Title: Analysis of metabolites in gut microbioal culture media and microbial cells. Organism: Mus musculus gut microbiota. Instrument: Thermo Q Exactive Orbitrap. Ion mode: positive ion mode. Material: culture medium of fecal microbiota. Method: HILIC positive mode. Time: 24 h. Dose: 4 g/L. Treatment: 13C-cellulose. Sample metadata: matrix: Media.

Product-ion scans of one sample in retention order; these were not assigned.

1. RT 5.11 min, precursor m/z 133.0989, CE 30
86.0969	999
87.1002	68

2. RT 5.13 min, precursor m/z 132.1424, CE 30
86.0969	999
87.1003	56

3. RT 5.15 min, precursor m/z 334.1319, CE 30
72.0815	25
86.0970	23
120.0809	20
122.0713	68
132.1018	22
166.0861	27
213.0689	999
214.0726	104

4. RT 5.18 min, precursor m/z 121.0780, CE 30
91.0547	73
93.0703	345
103.0545	999
104.0580	84

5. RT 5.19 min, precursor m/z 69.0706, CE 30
53.0031	999
53.0395	52
53.9983	33
54.0109	39
55.0187	23
55.6823	22
60.9865	22
61.9353	21
67.0549	128
69.0706	462

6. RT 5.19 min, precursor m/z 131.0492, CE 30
86.0969	999

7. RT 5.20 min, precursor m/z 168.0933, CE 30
120.0808	999
121.0840	178
131.0490	37
149.0595	22
166.0860	68

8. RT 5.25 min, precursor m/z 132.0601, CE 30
86.0969	999
87.1002	61

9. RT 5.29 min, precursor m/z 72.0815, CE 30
55.0551	108
56.0503	5
56.0584	6
57.0581	23
70.0658	32
72.0814	999

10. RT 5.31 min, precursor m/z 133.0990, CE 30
86.0969	999
87.1003	73

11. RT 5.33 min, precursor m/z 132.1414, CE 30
86.0969	999
87.1003	59

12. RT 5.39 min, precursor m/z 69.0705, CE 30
53.0031	999
53.0394	82
54.0064	27
54.0109	40
55.0187	33
67.0550	127
69.0706	441

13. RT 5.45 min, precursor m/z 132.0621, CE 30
86.0969	999
87.1003	61

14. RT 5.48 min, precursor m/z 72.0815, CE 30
55.0551	116
56.0584	7
57.0581	24
70.0658	24
72.0814	999

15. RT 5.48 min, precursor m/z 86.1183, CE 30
53.0031	44
57.0582	171
58.0659	45
69.0706	999
70.0740	37

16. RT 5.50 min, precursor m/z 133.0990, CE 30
86.0969	999
87.1002	72

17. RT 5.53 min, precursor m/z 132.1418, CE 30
86.0969	999
87.1002	56

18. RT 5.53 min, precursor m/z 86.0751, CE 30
53.0031	50
54.0109	26
56.0503	35
57.0581	137
58.0660	49
59.9417	26
69.0706	999
70.0740	48

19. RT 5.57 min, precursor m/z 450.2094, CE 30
86.0969	65
132.1019	83
144.0316	102
162.0421	90
205.0479	84
217.0479	101
219.0635	350
221.0189	191
223.0583	186
273.1102	127
275.1258	403
319.1156	999
320.1191	150
321.1110	147

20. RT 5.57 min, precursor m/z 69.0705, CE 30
53.0031	999
53.0394	74
53.9983	48
54.0064	25
54.0109	46
55.0187	60
65.0393	42
67.0550	162
69.0706	378

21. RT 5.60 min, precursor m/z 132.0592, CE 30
86.0969	999
87.1002	63

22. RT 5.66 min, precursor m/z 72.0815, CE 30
55.0551	148
56.0584	7
57.0581	27
70.0658	16
72.0814	999

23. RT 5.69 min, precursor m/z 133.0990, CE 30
69.0706	29
86.0969	999
87.1002	68

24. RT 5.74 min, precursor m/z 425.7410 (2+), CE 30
70.0658	194
86.0969	999
110.0714	107
116.0708	355
118.0864	123
131.1178	219
132.1019	240
212.0945	134
235.1184	79
244.1893	90
253.1291	118
427.4410	489
494.2705	79
605.3022	70

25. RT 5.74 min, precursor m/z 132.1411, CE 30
69.0706	47
86.0969	999
87.1002	58

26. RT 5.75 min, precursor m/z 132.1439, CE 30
69.0706	44
86.0969	999
87.1003	64

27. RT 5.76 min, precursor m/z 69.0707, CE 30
53.0031	999
53.0395	112
53.9984	35
54.0109	72
55.0187	47
67.0550	200
69.0706	653

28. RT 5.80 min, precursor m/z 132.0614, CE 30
69.0706	58
86.0969	999
87.1002	67

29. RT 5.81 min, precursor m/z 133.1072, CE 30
69.0706	62
86.0969	999
87.1003	67

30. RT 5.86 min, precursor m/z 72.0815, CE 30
53.0395	6
55.0551	208
56.0504	7
56.0585	9
57.0582	40
70.0659	14
72.0815	999

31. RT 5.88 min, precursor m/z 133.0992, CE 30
69.0706	71
86.0969	999
87.1003	71

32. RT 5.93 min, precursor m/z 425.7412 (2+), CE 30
70.0658	162
86.0969	999
87.1003	60
110.0715	108
116.0708	408
131.1178	263
132.1019	67
235.1185	91
244.1890	70
253.1290	117
466.2769	63
494.2722	99
605.3024	70
609.3345	56

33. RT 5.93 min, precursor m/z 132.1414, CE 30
69.0706	71
86.0969	999
87.1002	62

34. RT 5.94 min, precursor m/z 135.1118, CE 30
69.0706	36
70.0740	72
71.0773	21
86.0970	458
87.1003	999
88.1036	342
89.1069	48
90.1103	109
133.1051	44

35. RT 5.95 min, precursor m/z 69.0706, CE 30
53.0031	999
53.0395	138
53.9983	27
54.0109	95
55.0187	68
67.0550	217
69.0706	812

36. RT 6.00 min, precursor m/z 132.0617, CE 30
69.0706	64
86.0969	999
87.1003	64

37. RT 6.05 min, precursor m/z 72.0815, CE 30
53.0395	9
55.0551	337
56.0503	10
56.0584	16
57.0582	68
70.0658	15
72.0815	999

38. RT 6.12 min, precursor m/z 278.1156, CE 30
70.0659	527
72.0815	48
98.0968	32
99.1001	24
100.1035	305
118.1138	70
132.0114	70
133.0147	232
138.0547	27
144.1018	75
145.1051	62
146.0269	35
146.1085	999
147.1117	63

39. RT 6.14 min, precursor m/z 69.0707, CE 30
53.0031	999
53.0395	72
53.9983	50
54.0109	53
55.0187	53
65.0394	44
67.0550	152
69.0706	540

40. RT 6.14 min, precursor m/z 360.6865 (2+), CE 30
70.0659	472
72.0815	398
86.0969	273
110.0715	332
116.0708	999
129.1023	176
146.0269	179
147.0763	336
157.0840	146
170.0599	206
230.1004	150
244.0924	121
261.1189	113
286.1263	163

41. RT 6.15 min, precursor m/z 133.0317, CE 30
69.0706	61
86.0969	999
87.1003	68

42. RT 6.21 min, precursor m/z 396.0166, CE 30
86.0969	23
123.0791	999
124.0825	64
187.0230	191
221.1029	22
249.0973	21
396.0167	45

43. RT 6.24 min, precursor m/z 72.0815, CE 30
53.0395	30
55.0551	939
56.0503	28
56.0585	48
57.0582	204
70.0659	48
72.0815	999

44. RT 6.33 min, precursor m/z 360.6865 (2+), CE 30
70.0658	509
84.0813	85
86.0605	79
86.0969	114
110.0715	318
116.0707	999
118.0322	68
129.1022	199
132.0113	80
240.9653	157
289.1577	92
450.2337	61
468.2446	77
577.3083	101

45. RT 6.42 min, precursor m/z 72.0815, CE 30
53.0395	34
55.0551	999
56.0503	25
56.0584	54
57.0582	201
70.0659	26
72.0815	972

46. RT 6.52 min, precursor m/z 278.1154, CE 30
100.1035	33
101.0600	32
128.0980	168
132.0113	29
133.0147	125
144.1018	57
145.1051	54
146.1084	999
147.1118	65
259.1285	38

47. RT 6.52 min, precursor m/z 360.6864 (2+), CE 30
70.0658	445
72.0815	73
84.0812	107
86.0969	92
110.0714	320
116.0707	999
118.0863	101
129.1022	220
175.1438	105
226.0818	82
289.1576	83
317.2000	94
450.2336	81
577.3082	111

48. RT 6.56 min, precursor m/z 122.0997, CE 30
72.0814	26
74.0881	590
75.0915	111
76.0948	999

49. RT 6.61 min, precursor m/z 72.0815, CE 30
53.0395	27
55.0551	999
56.0503	23
56.0584	52
57.0581	205
72.0815	785

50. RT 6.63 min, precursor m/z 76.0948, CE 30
57.0618	149
58.0651	48
59.0685	717
60.0682	109
74.0243	15
74.0881	305
74.0971	98
76.0948	999

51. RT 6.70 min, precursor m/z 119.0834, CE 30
55.0551	63
72.0815	999
73.0848	55

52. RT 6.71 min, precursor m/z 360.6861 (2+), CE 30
70.0658	457
72.0814	200
84.0813	234
86.0969	138
110.0714	301
116.0707	999
118.0863	333
129.1022	424
187.0897	171
226.0817	119
289.1576	109
317.2000	529
318.2032	99
577.3076	100

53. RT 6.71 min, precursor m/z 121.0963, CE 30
55.0551	40
56.0584	71
72.0815	489
73.0848	999
74.0881	586
75.0915	76
76.0948	532
119.0896	40

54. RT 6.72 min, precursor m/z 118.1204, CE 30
55.0551	67
72.0815	999
73.0848	52

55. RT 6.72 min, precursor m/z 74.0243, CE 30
53.0394	34
55.0551	999
56.0503	42
56.0584	109
57.0581	234
72.0815	616

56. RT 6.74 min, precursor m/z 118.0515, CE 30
55.0551	72
72.0814	999
73.0848	54

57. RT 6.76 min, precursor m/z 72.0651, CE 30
53.0394	33
55.0551	999
56.0503	28
56.0584	49
57.0581	223

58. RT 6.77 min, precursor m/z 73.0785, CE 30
53.0395	30
55.0551	999
56.0503	30
56.0584	64
57.0581	225

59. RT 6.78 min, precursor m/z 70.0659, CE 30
53.0394	39
55.0551	848
56.0503	42
57.0582	228
70.0658	999

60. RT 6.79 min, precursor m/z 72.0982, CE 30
53.0395	30
55.0551	999
56.0503	30
56.0584	52
57.0581	223

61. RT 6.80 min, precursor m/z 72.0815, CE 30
53.0395	32
55.0551	999
56.0503	30
56.0584	51
57.0582	215
72.0815	615

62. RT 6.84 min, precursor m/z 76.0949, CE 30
57.0528	21
57.0618	149
58.0651	61
59.0685	999
60.0682	150
74.0882	90
74.0971	27
76.0948	721

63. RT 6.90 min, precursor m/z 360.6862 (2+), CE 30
70.0658	488
72.0814	126
84.0813	235
86.0969	119
110.0715	335
116.0707	999
118.0863	231
129.1022	580
211.1075	74
289.1576	99
317.2000	108
450.2341	82
468.2448	81
577.3081	117

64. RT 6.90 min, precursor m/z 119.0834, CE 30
55.0551	77
72.0815	999
73.0848	55

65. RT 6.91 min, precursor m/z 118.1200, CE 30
55.0551	75
72.0814	999
73.0848	46

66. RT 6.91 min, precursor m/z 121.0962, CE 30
55.0551	45
56.0584	79
72.0815	505
73.0848	999
74.0881	264
75.0914	50
76.0948	310
119.0896	32

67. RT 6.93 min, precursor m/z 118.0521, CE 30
55.0551	70
72.0814	999
73.0847	53

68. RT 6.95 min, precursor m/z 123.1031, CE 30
59.0685	65
74.0882	21
75.0915	45
76.0948	999
77.0919	26
123.1031	21

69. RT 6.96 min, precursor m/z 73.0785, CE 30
53.0395	32
55.0551	999
56.0503	34
56.0584	66
57.0581	224

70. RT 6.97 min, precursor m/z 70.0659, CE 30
53.0395	16
55.0551	160
57.0582	38
68.0502	9
70.0659	999

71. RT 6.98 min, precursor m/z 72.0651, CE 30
53.0395	30
55.0551	999
56.0503	28
56.0584	55
57.0582	221

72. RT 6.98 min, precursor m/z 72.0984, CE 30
53.0395	25
55.0551	999
56.0504	29
56.0585	54
57.0582	211

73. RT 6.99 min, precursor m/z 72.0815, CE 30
53.0395	25
55.0551	999
56.0504	23
56.0584	51
57.0582	212
72.0815	629

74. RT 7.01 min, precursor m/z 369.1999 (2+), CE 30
70.0658	555
72.0815	735
84.0813	261
86.0969	140
89.1078	384
110.0715	210
116.0708	999
118.0863	516
120.0809	147
129.1021	261
130.0862	391
152.0705	154
226.1545	148
227.1024	146

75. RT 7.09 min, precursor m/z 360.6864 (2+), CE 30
70.0294	74
70.0658	481
84.0449	80
84.0813	127
86.0969	99
110.0715	286
116.0707	999
129.1022	339
251.1497	66
289.1577	114
355.1606	55
450.2338	81
468.2446	75
577.3086	99

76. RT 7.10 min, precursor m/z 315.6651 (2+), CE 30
70.0658	999
72.0815	190
84.0449	269
84.0813	395
102.0553	152
116.0707	260
129.1022	283
130.0498	233
130.0862	537
146.0267	174
159.0221	195
217.1289	176
369.1914	193
387.2020	251

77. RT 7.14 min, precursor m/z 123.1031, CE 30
59.0685	62
74.0882	26
75.0762	32
75.0915	47
76.0948	999
77.0918	25
81.0453	76
95.0608	49
96.0448	24
123.0996	27
123.1032	22

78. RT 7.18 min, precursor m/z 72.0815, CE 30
53.0395	28
55.0551	965
56.0503	26
56.0584	48
57.0582	189
70.0658	373
72.0815	999

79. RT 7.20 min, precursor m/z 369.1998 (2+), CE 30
70.0658	526
72.0815	541
84.0449	166
84.0813	139
86.0969	132
89.1078	363
110.0715	253
116.0707	999
129.1022	156
146.0269	154
158.0922	149
212.0948	277
252.0357	121
262.1217	122

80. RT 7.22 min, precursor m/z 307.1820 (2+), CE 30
70.0658	345
84.0813	238
110.0715	695
116.0707	195
129.1021	191
130.0862	197
156.0765	587
191.0812	165
227.1023	385
269.1123	169
287.1231	333
288.1260	171
305.1338	999
330.1915	541

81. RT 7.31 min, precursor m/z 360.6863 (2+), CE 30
70.0659	507
72.0815	125
84.0813	303
86.0969	200
110.0715	213
116.0708	897
118.0864	147
129.1023	999
146.0269	104
147.1127	90
187.0901	105
187.1437	99
289.1574	82
317.2002	288

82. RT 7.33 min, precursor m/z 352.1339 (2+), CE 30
70.0659	479
72.0815	281
84.0814	237
104.0533	198
110.0715	999
114.0374	539
116.0708	366
150.0583	251
156.0767	864
158.0923	392
202.0168	435
251.0958	433
253.1293	210
259.6272	257

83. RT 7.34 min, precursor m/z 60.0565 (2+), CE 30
56.0504	5
57.9881	6
58.0660	124
60.0565	999

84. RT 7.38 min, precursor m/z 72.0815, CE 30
53.0395	15
55.0551	539
56.0504	14
56.0584	28
57.0582	112
70.0659	85
72.0815	999

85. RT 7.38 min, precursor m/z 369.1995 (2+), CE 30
70.0659	441
72.0815	121
84.0449	138
84.0813	151
86.0970	109
105.0008	94
110.0715	194
116.0708	723
129.1022	97
146.0270	106
158.0923	722
160.0426	120
212.0949	999
226.9317	92

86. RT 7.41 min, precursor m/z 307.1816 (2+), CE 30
70.0659	137
110.0715	402
156.0766	374
191.0813	129
209.0918	129
227.1023	357
228.1057	150
233.0917	165
251.1021	111
269.1127	156
287.1232	340
288.1267	171
305.1339	999
330.1918	365

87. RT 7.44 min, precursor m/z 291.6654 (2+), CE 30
70.0659	593
72.0815	459
84.0449	257
84.0813	294
118.0864	247
129.1022	307
132.0114	320
142.0498	297
146.0269	999
147.1126	376
152.9911	532
160.0426	470
247.1074	236
290.1344	744

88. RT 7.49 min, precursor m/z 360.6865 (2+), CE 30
70.0659	525
84.0450	75
84.0813	147
86.0970	121
110.0715	345
116.0708	999
129.1022	351
240.1016	69
251.1499	74
289.1578	90
315.1334	169
450.2343	66
468.2446	68
577.3083	95

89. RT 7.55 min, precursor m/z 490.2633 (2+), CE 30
70.0659	215
72.0815	114
86.0969	238
101.0713	178
110.0716	161
116.0708	386
129.1022	999
173.0919	128
182.0811	199
197.1284	139
215.1388	223
216.1340	631
246.1810	115
333.2127	139

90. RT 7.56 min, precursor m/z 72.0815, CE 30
55.0551	159
56.0585	8
57.0582	30
70.0659	9
72.0815	999

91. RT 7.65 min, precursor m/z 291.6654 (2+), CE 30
70.0658	696
72.0815	602
84.0449	322
118.0864	231
129.1022	316
130.0499	196
132.0113	264
142.0498	572
146.0269	704
152.9911	343
160.0425	226
238.0706	250
247.1074	285
290.1342	999
